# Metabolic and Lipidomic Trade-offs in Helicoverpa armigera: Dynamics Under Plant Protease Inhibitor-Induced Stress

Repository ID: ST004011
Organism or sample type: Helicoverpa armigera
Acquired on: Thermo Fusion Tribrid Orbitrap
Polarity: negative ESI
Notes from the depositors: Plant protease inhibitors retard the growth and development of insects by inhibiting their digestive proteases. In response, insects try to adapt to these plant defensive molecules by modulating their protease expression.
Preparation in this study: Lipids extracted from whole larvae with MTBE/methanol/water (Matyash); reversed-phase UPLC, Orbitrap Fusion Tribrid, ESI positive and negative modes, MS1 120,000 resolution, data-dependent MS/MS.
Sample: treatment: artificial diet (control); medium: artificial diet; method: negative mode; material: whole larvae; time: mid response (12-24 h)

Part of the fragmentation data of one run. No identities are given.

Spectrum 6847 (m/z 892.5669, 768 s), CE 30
85.9809 (31) | 102.0939 (30) | 104.9535 (103) | 129.0379 (32) | 179.1272 (31) | 203.8449 (33) | 210.1953 (31) | 279.2329 (1000) | 280.2365 (61) | 363.9626 (40) | 365.7240 (33) | 379.9813 (32) | 407.4757 (36) | 466.4430 (40) | 478.5301 (33) | 488.1290 (34) | 494.3629 (69) | 501.8647 (35) | 574.0663 (33) | 597.6315 (35) | 756.5916 (298)

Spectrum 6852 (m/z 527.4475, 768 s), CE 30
231.0380 (23) | 293.3067 (20) | 301.2967 (25) | 325.2310 (20) | 397.3113 (39) | 406.2932 (22) | 437.1785 (22) | 527.4473 (1000)

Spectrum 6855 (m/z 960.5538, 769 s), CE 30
102.9565 (216) | 104.9536 (229) | 112.9854 (271) | 148.8177 (197) | 148.8233 (356) | 148.8288 (448) | 148.8359 (473) | 148.8417 (356) | 148.8474 (300) | 148.8534 (172) | 194.1079 (141) | 197.9545 (151) | 279.2330 (1000) | 427.8704 (156) | 506.8831 (192) | 663.2571 (185) | 756.5967 (356) | 827.6292 (172)

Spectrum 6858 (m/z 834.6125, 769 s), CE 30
78.9587 (29) | 168.0430 (190) | 224.0691 (20) | 256.2365 (23) | 281.2488 (1000) | 282.2521 (945) | 283.2534 (117) | 283.2642 (320) | 284.2680 (427) | 285.2707 (149) | 508.3371 (24) | 509.3446 (32) | 510.3481 (31) | 773.6069 (31) | 774.6206 (385)

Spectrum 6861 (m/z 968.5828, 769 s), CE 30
79.9824 (21) | 112.9855 (1000) | 230.1328 (22) | 281.2475 (24) | 347.9272 (22)

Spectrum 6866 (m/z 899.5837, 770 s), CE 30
112.9855 (1000) | 197.7868 (77) | 220.9992 (79) | 396.7006 (85) | 522.0428 (94) | 655.9468 (106) | 682.4601 (88)

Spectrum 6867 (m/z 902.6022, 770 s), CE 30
96.9552 (54) | 108.8992 (62) | 112.9855 (1000) | 154.0262 (52) | 406.6837 (60) | 406.7929 (66) | 409.2602 (56) | 444.8644 (57)

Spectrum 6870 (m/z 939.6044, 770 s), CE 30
84.9673 (32) | 112.9855 (1000) | 264.7925 (39) | 369.8698 (37) | 379.9099 (37) | 407.0995 (40) | 419.9856 (43) | 553.6581 (42) | 743.6072 (220)

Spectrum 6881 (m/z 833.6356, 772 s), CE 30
168.0431 (89) | 224.0695 (22) | 281.2488 (1000) | 282.2521 (624) | 283.2643 (433) | 284.2677 (280) | 508.3409 (31) | 509.3443 (37) | 773.6033 (160)

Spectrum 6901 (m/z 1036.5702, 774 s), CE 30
94.9838 (41) | 112.9855 (1000) | 180.9732 (132) | 247.2441 (40) | 272.3133 (44) | 310.0307 (39) | 400.2213 (40) | 440.9320 (41)

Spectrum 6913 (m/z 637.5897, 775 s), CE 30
102.1317 (244) | 134.9544 (258) | 166.1518 (248) | 213.0584 (260) | 241.9365 (272) | 247.0311 (251) | 254.9878 (292) | 257.8746 (329) | 303.1332 (275) | 363.6612 (278) | 384.1694 (307) | 406.3133 (369) | 550.7502 (301) | 591.5843 (1000) | 637.5982 (819)

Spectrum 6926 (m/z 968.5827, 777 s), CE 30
110.8606 (25) | 112.9855 (1000) | 197.0667 (27) | 275.0014 (27) | 377.1653 (28) | 526.1454 (32) | 713.3465 (29)

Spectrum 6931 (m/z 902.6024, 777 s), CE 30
112.9855 (1000) | 130.8988 (107) | 150.0788 (111) | 406.2991 (114) | 408.2299 (106) | 520.8809 (119) | 629.9537 (124)

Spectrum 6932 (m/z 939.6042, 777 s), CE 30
112.9855 (1000) | 119.9967 (40) | 180.9735 (72) | 181.1512 (45) | 376.7406 (46) | 407.4509 (56) | 407.4851 (56) | 743.6050 (192) | 820.2905 (42)

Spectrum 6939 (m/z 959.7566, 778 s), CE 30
102.9565 (1000) | 181.0968 (295) | 271.9610 (393) | 279.2337 (688) | 280.2361 (559) | 403.7518 (305) | 407.2276 (339) | 407.3332 (370) | 697.9131 (303) | 732.2963 (379)

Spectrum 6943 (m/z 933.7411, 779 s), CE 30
91.0208 (648) | 102.0297 (664) | 110.0173 (671) | 144.1388 (664) | 155.9014 (628) | 237.7529 (627) | 407.3291 (724) | 407.4094 (1000) | 407.4407 (812) | 497.1097 (625) | 520.7410 (639) | 523.5341 (660) | 816.6594 (704)

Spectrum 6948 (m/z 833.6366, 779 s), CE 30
168.0431 (80) | 224.0693 (24) | 281.2487 (1000) | 282.2521 (636) | 283.2643 (445) | 284.2677 (266) | 508.3417 (32) | 509.3445 (41) | 773.5993 (148)

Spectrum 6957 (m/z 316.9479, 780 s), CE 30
112.9855 (1000)

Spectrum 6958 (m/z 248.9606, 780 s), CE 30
112.9855 (1000) | 183.0134 (22)

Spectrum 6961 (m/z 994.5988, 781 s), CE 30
83.9093 (71) | 92.8904 (85) | 112.9855 (1000) | 209.0160 (93) | 221.1772 (81) | 225.9335 (77) | 378.1702 (75) | 406.0597 (100) | 440.4309 (78)

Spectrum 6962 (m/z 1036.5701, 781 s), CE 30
94.9886 (61) | 110.9308 (75) | 112.9855 (1000) | 180.9723 (82) | 198.8542 (67) | 208.1577 (67) | 248.8126 (78) | 263.0652 (80) | 299.2767 (73) | 410.8252 (75) | 730.9221 (84) | 746.3448 (82)

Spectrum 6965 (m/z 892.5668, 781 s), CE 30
104.9539 (70) | 197.2116 (69) | 279.2329 (759) | 281.2488 (1000) | 364.9007 (76) | 407.6745 (73) | 756.5904 (557)

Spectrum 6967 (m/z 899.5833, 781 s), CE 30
112.9855 (1000) | 148.8094 (154) | 148.8181 (301) | 148.8258 (385) | 148.8351 (628) | 148.8437 (386) | 148.8513 (239) | 148.8678 (171) | 165.1131 (141) | 296.9104 (145) | 509.5000 (175) | 550.8751 (173) | 575.8942 (147) | 648.6288 (153) | 676.8290 (165)

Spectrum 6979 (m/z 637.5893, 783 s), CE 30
84.8976 (491) | 102.8483 (412) | 107.9425 (462) | 125.1243 (449) | 137.9685 (444) | 222.7597 (530) | 591.5794 (1000) | 637.5973 (599)

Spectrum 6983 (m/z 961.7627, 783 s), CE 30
109.9664 (172) | 148.8092 (254) | 148.8150 (298) | 148.8209 (318) | 148.8267 (341) | 148.8330 (1000) | 148.8393 (399) | 148.8450 (354) | 148.8565 (330) | 171.8627 (179) | 194.7769 (196) | 279.2330 (325) | 280.2365 (195) | 281.2498 (300) | 315.7926 (213) | 344.2814 (227) | 519.6854 (206) | 543.6077 (183) | 584.2012 (178) | 600.8455 (195) | 694.3553 (201) | 757.5918 (274)

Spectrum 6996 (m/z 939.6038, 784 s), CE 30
88.0087 (57) | 99.1162 (54) | 112.9855 (1000) | 204.0602 (56) | 271.2057 (56) | 406.8542 (74) | 406.8913 (64) | 445.0969 (64) | 653.5169 (59) | 743.6104 (274) | 862.2496 (69)

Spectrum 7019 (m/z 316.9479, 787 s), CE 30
112.9855 (1000)

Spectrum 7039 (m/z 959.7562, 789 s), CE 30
81.0438 (365) | 102.9563 (1000) | 107.9035 (362) | 112.9858 (304) | 126.1624 (371) | 148.9597 (331) | 166.1866 (366) | 248.9263 (376) | 279.2337 (367) | 280.2365 (618) | 297.9891 (371) | 406.9434 (403) | 406.9722 (457) | 459.1162 (452) | 534.0977 (482) | 624.8668 (388) | 630.9608 (369)

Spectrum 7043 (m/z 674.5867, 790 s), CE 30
78.9317 (270) | 115.0510 (273) | 154.8142 (227) | 406.8711 (269) | 465.2426 (265) | 638.6118 (1000) | 647.4071 (249) | 672.6119 (291)

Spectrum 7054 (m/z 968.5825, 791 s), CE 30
90.0710 (55) | 91.9125 (68) | 112.9856 (1000) | 137.8303 (59) | 325.0418 (63) | 344.3243 (72) | 407.6823 (63) | 470.8083 (75)

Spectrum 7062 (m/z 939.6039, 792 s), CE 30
112.9856 (1000) | 113.9749 (136) | 171.9459 (144) | 216.1518 (129) | 252.1813 (158) | 280.7638 (152) | 409.8989 (191) | 443.6801 (146) | 456.9170 (160) | 530.2249 (144) | 743.6088 (195) | 750.4881 (161) | 904.1256 (141)

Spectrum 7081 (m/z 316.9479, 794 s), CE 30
112.9855 (1000)

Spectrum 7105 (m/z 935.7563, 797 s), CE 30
104.0484 (701) | 104.9073 (697) | 183.8412 (775) | 256.1437 (788) | 284.9067 (726) | 908.6445 (1000)

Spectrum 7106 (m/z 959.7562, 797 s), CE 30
102.9566 (478) | 110.9679 (412) | 241.8085 (445) | 241.8726 (667) | 265.1459 (463) | 268.8237 (506) | 274.2235 (482) | 281.2482 (1000) | 407.1523 (442) | 439.8703 (496) | 486.0987 (537) | 589.0969 (579) | 698.0198 (496) | 699.0309 (492)

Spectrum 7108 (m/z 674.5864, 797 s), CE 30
105.8655 (900) | 176.1924 (797) | 347.4288 (981) | 353.2961 (1000) | 385.8286 (986) | 436.0974 (803) | 452.2498 (759) | 630.4325 (882) | 662.9498 (879)

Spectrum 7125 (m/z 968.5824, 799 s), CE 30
80.9060 (104) | 110.8957 (118) | 112.9855 (1000) | 176.0646 (89) | 177.8933 (85) | 243.9586 (114) | 274.3406 (105) | 309.2473 (119) | 335.3900 (94) | 370.9229 (92) | 554.5233 (107)

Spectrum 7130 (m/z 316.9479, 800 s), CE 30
112.9855 (1000)

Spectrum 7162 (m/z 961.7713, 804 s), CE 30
83.2742 (88) | 105.2017 (115) | 115.1588 (90) | 173.4893 (1000) | 201.1879 (105) | 262.9485 (91)

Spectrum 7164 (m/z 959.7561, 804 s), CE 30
75.9937 (415) | 98.1243 (380) | 111.1183 (441) | 142.0611 (470) | 159.9514 (392) | 281.2489 (1000) | 293.2126 (702) | 408.8333 (575) | 579.9508 (443) | 746.2942 (515) | 935.5018 (502)

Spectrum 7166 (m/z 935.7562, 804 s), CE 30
120.9743 (720) | 364.2115 (879) | 375.7511 (903) | 406.7995 (1000) | 406.8365 (823) | 637.9150 (911) | 706.2122 (808)

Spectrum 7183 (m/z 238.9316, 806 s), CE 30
102.9567 (1000) | 103.1419 (78) | 109.0659 (85) | 154.0631 (122) | 158.9248 (168) | 164.8955 (93) | 195.1390 (211)

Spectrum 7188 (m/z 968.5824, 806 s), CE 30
83.0991 (135) | 88.0565 (147) | 92.9838 (126) | 98.1254 (135) | 112.9855 (1000) | 164.8882 (159) | 240.9712 (136) | 304.1456 (159) | 353.3350 (162) | 403.4943 (166) | 409.0015 (180) | 453.9577 (148) | 473.9552 (148) | 574.5811 (168) | 776.7447 (177) | 861.0824 (166) | 894.7593 (166)

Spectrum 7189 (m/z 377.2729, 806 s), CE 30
102.9566 (78) | 104.9538 (1000) | 112.9854 (151) | 173.8769 (61) | 202.8108 (67) | 375.1913 (81)

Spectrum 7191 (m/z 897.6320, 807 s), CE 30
112.9855 (1000) | 120.0626 (254) | 148.8150 (386) | 148.8211 (502) | 148.8280 (577) | 148.8359 (966) | 148.8423 (359) | 148.8491 (402) | 148.8557 (266) | 148.9657 (235) | 212.1729 (251) | 213.8683 (210) | 284.0688 (296) | 286.0836 (372) | 301.9037 (241) | 769.6229 (326) | 832.2340 (223) | 875.3190 (262) | 896.0964 (228)

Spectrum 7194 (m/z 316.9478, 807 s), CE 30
112.9854 (1000)

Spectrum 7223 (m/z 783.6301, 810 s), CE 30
148.8128 (332) | 148.8319 (1000) | 279.2336 (490) | 280.2364 (251) | 707.7458 (216) | 735.1376 (200) | 737.6865 (535) | 743.7148 (207)

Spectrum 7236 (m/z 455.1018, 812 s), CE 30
112.9856 (1000) | 114.9895 (127) | 195.8207 (80) | 341.1090 (163) | 342.1846 (86) | 344.9772 (72) | 407.9842 (85) | 430.2173 (76)

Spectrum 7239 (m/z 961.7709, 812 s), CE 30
143.0867 (164) | 148.8158 (303) | 148.8217 (398) | 148.8270 (377) | 148.8337 (1000) | 148.8398 (264) | 148.8453 (381) | 148.8511 (260) | 148.8569 (227) | 225.7862 (194) | 246.0790 (182) | 271.8329 (186) | 319.0305 (178) | 326.2376 (206) | 387.7065 (200) | 394.8535 (198) | 540.7879 (209) | 616.1879 (222) | 664.9556 (252)

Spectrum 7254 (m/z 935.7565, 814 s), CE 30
137.8745 (624) | 241.8534 (652) | 270.1809 (668) | 282.0228 (604) | 336.2083 (648) | 371.2901 (875) | 410.3882 (1000) | 441.1572 (653) | 730.5468 (680) | 739.7499 (699) | 823.7720 (708)

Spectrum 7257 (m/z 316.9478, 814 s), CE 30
112.9854 (1000)

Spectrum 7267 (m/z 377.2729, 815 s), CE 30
91.9145 (59) | 104.9538 (1000) | 112.9852 (242) | 132.1621 (57) | 197.1635 (66) | 237.0446 (63) | 247.2357 (65) | 280.2412 (82) | 361.2269 (66)

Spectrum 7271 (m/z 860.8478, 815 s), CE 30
112.9853 (322) | 148.8098 (134) | 148.8156 (175) | 148.8215 (176) | 148.8270 (189) | 148.8337 (436) | 148.8398 (133) | 148.8454 (207) | 148.8512 (157) | 180.9734 (151) | 248.9609 (556) | 279.2327 (195) | 280.2361 (281) | 281.2494 (1000) | 282.2526 (130) | 283.2645 (320) | 309.2803 (272) | 311.2957 (623) | 316.9480 (178) | 397.4400 (118) | 612.1144 (117) | 846.4304 (132)

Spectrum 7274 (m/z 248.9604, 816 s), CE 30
112.9855 (1000)

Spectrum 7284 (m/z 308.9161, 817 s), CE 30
75.0123 (47) | 89.9263 (52) | 99.8866 (40) | 99.9996 (46) | 104.9538 (1000) | 112.9852 (110) | 179.1072 (50) | 189.1541 (50) | 209.1550 (68) | 224.9132 (54) | 253.9624 (51) | 291.1970 (49)

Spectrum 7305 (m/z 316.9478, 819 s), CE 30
112.9855 (1000)

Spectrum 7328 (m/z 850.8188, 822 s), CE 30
107.0485 (302) | 115.9872 (290) | 159.0642 (420) | 168.0425 (388) | 215.0620 (282) | 238.9318 (1000) | 279.2331 (491) | 281.2486 (614) | 306.9196 (604) | 311.2952 (692) | 312.1908 (428) | 380.7982 (425) | 754.5035 (369) | 790.6528 (729) | 838.6483 (368)

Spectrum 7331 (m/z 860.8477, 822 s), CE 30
112.9856 (21) | 248.9606 (55) | 281.2488 (1000) | 283.2650 (71) | 309.2807 (53) | 311.2957 (380) | 536.3729 (50) | 800.6193 (75)

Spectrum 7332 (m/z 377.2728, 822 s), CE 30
104.9538 (1000) | 112.9857 (142) | 175.0097 (50) | 346.9359 (54)

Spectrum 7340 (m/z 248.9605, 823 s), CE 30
112.9855 (1000)

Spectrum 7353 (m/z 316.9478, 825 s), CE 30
112.9854 (1000)
